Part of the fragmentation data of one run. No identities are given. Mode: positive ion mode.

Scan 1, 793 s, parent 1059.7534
Mz = [109.1055,166.1062,194.2363,208.9743,226.8674,227.1986,317.9103,328.2525,548.5305,554.3341,1059.7460]
abundance = [17,17,18,16,16,17,19,17,17,19,1000]

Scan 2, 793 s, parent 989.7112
Mz = [50.0628,61.9772,105.8676,170.0975,173.1817,186.1263,238.7696,331.2448,348.2436,350.1469,410.0975,505.8585,566.5882,681.5626,864.2738,918.0394,989.7059]
abundance = [6,6,6,6,11,6,7,7,7,6,7,6,7,7,7,8,1000]

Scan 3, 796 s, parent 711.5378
Mz = [483.3267,511.3568,711.5350]
abundance = [6,6,1000]

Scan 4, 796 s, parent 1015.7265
Mz = [77.0580,91.8608,103.0520,117.8876,159.0368,352.6645,427.2605,462.7589,472.0820,503.3313,538.1527,597.2051,645.6317,796.8476,848.9120,968.0046,981.6904,1015.7209]
abundance = [6,6,7,6,7,7,8,7,8,7,7,7,7,8,8,8,24,1000]

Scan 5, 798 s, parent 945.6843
Mz = [195.1065,945.6794]
abundance = [5,1000]

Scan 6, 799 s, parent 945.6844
Mz = [76.0550,95.1039,135.8405,166.8167,179.0900,192.8384,282.8030,292.0184,299.9330,449.8372,468.7155,945.6797]
abundance = [7,8,8,7,8,8,8,8,8,8,9,1000]

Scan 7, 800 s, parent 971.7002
Mz = [937.6762,971.6960]
abundance = [11,1000]

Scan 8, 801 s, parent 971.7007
Mz = [937.6642,971.6955]
abundance = [9,1000]

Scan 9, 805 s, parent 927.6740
Mz = [893.6484,927.6693]
abundance = [8,1000]

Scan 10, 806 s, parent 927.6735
Mz = [893.6439,927.6694]
abundance = [7,1000]

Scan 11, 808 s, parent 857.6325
Mz = [857.6278,857.7683,857.8332]
abundance = [1000,30,36]

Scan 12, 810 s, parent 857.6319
Mz = [633.4380,657.4460,857.6283]
abundance = [5,6,1000]

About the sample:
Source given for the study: environmental samples
Instrument: LTQ Orbitrap Elite
Sample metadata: setting: surf zone; extract: PPL solid-phase extraction; material: seawater or river water; latitude and longitude as deposited: 32.58 N, 117.13 W; method: LC-MS/MS positive mode, LTQ Orbitrap Elite; site: Imperial Beach
Data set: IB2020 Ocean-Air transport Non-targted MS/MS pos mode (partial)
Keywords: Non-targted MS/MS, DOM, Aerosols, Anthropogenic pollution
